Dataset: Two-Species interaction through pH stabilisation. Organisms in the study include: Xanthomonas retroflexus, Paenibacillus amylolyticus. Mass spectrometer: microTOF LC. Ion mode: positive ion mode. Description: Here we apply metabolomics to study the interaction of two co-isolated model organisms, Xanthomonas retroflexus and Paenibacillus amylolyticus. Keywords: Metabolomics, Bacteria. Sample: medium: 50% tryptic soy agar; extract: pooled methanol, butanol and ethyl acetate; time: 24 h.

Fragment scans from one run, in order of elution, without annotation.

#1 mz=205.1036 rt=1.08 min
1) 91.0582,11
2) 115.0598,51
3) 116.0626,7
4) 117.0628,38
5) 118.0704,100
6) 119.0747,8
7) 130.0708,21
8) 132.0860,21
9) 142.0703,21
10) 143.0771,64
11) 144.0851,32
12) 146.0656,44
13) 159.0961,13
14) 170.0650,18

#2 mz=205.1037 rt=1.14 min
1) 91.0586,8
2) 115.0599,36
3) 117.0645,31
4) 118.0704,100
5) 119.0749,7
6) 130.0714,18
7) 132.0851,18
8) 142.0706,21
9) 143.0773,60
10) 144.0846,28
11) 146.0654,54
12) 147.0692,7
13) 159.0961,15
14) 170.0650,14

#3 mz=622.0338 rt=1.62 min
1) 269.9401,2
2) 289.9460,2
3) 331.9576,3
4) 351.9639,4
5) 393.9745,5
6) 413.9791,3
7) 415.9731,2
8) 455.9930,3
9) 475.9939,6
10) 477.9885,8
11) 540.0069,17
12) 541.0069,2
13) 558.0167,6
14) 622.0301,100

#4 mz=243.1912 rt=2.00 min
1) 95.0884,5
2) 102.0964,100
3) 103.0978,6
4) 123.1256,24
5) 128.1154,10
6) 184.1732,7

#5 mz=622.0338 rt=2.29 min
1) 286.1409,2
2) 289.9492,2
3) 331.9601,3
4) 393.9756,6
5) 413.9805,3
6) 415.9751,3
7) 455.9856,4
8) 457.9872,2
9) 475.9944,4
10) 477.9897,9
11) 540.0065,18
12) 558.0143,5
13) 559.0199,2
14) 622.0304,100

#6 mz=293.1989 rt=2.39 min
1) 99.0468,5
2) 101.0280,5
3) 102.0962,26
4) 123.1215,14
5) 128.1137,7
6) 145.0544,55
7) 146.0589,6
8) 202.1129,100
9) 203.1158,14
10) 228.1306,8

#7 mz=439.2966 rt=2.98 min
1) 126.0623,3
2) 183.1540,21
3) 184.1550,4
4) 211.1486,22
5) 212.1498,2
6) 229.1595,100
7) 230.1608,11
8) 326.2108,48
9) 327.2133,11

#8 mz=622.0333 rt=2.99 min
1) 171.0850,2
2) 289.9521,2
3) 331.9603,2
4) 351.9651,3
5) 393.9759,6
6) 413.9770,2
7) 415.9727,3
8) 455.9897,2
9) 475.9980,3
10) 477.9964,4
11) 540.0089,15
12) 541.0071,3
13) 558.0164,7
14) 622.0318,100

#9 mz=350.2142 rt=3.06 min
1) 99.0484,9
2) 101.0260,9
3) 120.0855,19
4) 123.1225,11
5) 143.0973,40
6) 145.0539,29
7) 159.0706,14
8) 202.1129,100
9) 203.1142,13
10) 216.1271,46
11) 217.1302,7
12) 228.1299,11
13) 245.1569,11
14) 324.2249,8

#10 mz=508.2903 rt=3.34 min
1) 120.0861,22
2) 136.0809,46
3) 155.0868,48
4) 183.1535,37
5) 217.1378,63
6) 233.1332,33
7) 240.1750,20
8) 244.1708,100
9) 245.1413,23
10) 252.1395,33
11) 261.1284,24
12) 337.2263,98
13) 338.2314,20
14) 365.2213,50

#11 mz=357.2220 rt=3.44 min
1) 99.0477,8
2) 102.0968,11
3) 115.0484,11
4) 123.1228,9
5) 143.0985,20
6) 145.0550,30
7) 146.0591,6
8) 159.0709,32
9) 202.1125,68
10) 203.1165,7
11) 216.1281,100
12) 217.1311,8
13) 227.1432,6
14) 242.1447,10

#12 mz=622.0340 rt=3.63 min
1) 269.9444,2
2) 289.9513,3
3) 331.9568,3
4) 351.9614,2
5) 393.9736,6
6) 413.9766,3
7) 415.9733,3
8) 455.9913,3
9) 475.9951,5
10) 477.9911,6
11) 540.0071,16
12) 541.0074,2
13) 558.0181,4
14) 622.0316,100

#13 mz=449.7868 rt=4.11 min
1) 112.0911,10
2) 120.0851,8
3) 142.1035,10
4) 155.0857,12
5) 169.1134,32
6) 183.1544,14
7) 197.1076,21
8) 214.1343,25
9) 217.1384,9
10) 311.1883,10
11) 413.2304,30
12) 430.2578,100
13) 431.2594,22
14) 441.2256,11

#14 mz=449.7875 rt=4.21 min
1) 112.0910,6
2) 142.1032,8
3) 169.1131,17
4) 183.1540,11
5) 197.1069,17
6) 214.1343,29
7) 217.1388,9
8) 231.1757,6
9) 311.1856,10
10) 413.2326,22
11) 414.2395,5
12) 430.2574,100
13) 431.2621,23
14) 441.2285,9

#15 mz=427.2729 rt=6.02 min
1) 202.1125,5
2) 216.1273,8
3) 229.2207,11
4) 247.2294,2
5) 254.2522,7
6) 285.2453,100
7) 286.2501,20
8) 287.2514,3

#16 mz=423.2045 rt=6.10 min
1) 229.2202,4
2) 285.2463,26
3) 423.2013,100

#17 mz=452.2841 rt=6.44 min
1) 121.1054,2
2) 237.2236,3
3) 280.2675,14
4) 281.2726,3
5) 311.2628,100
6) 312.2656,17
7) 313.2666,2

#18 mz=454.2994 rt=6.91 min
1) 155.0147,3
2) 257.2506,4
3) 282.2835,14
4) 283.2913,2
5) 313.2788,100
6) 314.2822,23
7) 398.3290,3
8) 451.2312,55
9) 452.2346,25

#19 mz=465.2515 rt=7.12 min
1) 327.2914,17
2) 465.2457,100

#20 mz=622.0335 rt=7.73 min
1) 269.9431,2
2) 289.9440,2
3) 331.9570,3
4) 349.9677,1
5) 351.9595,3
6) 393.9714,5
7) 413.9777,3
8) 415.9735,3
9) 455.9932,4
10) 475.9966,4
11) 477.9922,6
12) 540.0062,16
13) 558.0164,7
14) 622.0314,100

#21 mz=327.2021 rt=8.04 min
1) 119.0900,100
2) 184.2086,15
3) 186.2260,65

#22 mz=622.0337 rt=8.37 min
1) 289.9529,2
2) 329.9603,2
3) 331.9562,3
4) 351.9659,2
5) 393.9719,5
6) 413.9750,3
7) 415.9731,2
8) 455.9922,4
9) 475.9909,4
10) 477.9885,7
11) 540.0062,16
12) 541.0099,2
13) 558.0175,6
14) 622.0299,100

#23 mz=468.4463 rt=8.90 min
1) 102.0963,4
2) 311.2977,56
3) 312.3012,12
4) 328.3227,15
5) 329.3294,3
6) 368.3536,100
7) 369.3588,24
8) 370.3592,3
9) 468.4409,23

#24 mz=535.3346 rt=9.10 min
1) 251.0506,34
2) 252.0546,3
3) 307.1127,53
4) 308.1160,9
5) 363.1732,100
6) 364.1766,16
7) 365.1802,3
8) 419.2348,13
9) 420.2441,2
10) 441.2168,5
11) 497.2791,27
12) 498.2843,3

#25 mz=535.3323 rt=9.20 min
1) 251.0507,37
2) 307.1126,58
3) 308.1167,10
4) 363.1730,100
5) 364.1775,24
6) 365.1852,4
7) 419.2353,13
8) 420.2374,5
9) 441.2143,8
10) 497.2796,39
11) 498.2831,4

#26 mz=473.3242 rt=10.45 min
1) 249.0727,23
2) 250.0753,3
3) 305.1345,47
4) 306.1372,10
5) 361.1953,100
6) 362.1997,21
7) 363.2019,2
8) 417.2567,9
9) 418.2622,3

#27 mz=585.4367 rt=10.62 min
1) 163.1159,10
2) 173.1024,7
3) 203.1464,9
4) 219.1783,90
5) 220.1831,15
6) 249.1314,13
7) 267.1408,15
8) 305.1919,30
9) 323.2055,14
10) 379.2651,15
11) 380.2621,6
12) 529.3734,11
13) 558.0134,6
14) 585.4294,100

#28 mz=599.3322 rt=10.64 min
1) 599.3257,100

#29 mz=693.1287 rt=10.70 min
1) 223.0680,79
2) 301.0610,59
3) 402.9803,61
4) 420.9914,73
5) 549.4803,100
6) 550.4911,44
7) 551.4915,50

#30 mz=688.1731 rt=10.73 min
1) 223.0678,49
2) 225.0487,51
3) 267.0038,23
4) 281.0549,17
5) 285.0129,57
6) 286.0131,18
7) 299.0645,46
8) 341.0194,30
9) 355.0719,95
10) 356.0721,42
11) 357.0689,30
12) 359.0299,100
13) 360.0320,33
14) 361.0308,19

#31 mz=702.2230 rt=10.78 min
1) 223.0668,30
2) 225.0489,23
3) 267.0020,13
4) 281.0549,16
5) 285.0132,37
6) 299.0645,43
7) 300.0653,14
8) 341.0224,18
9) 355.0704,100
10) 356.0714,32
11) 357.0729,19
12) 359.0300,47
13) 360.0275,15
14) 429.0904,16

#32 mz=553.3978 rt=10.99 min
1) 369.2061,37
2) 551.3742,100

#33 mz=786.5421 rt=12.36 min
1) 123.0987,15
2) 124.0925,100
3) 125.0909,10
4) 439.2055,13
5) 495.2687,37
6) 496.2684,10
7) 551.3290,33
8) 552.3318,10
9) 607.3929,29
10) 608.3947,13
11) 663.4610,5
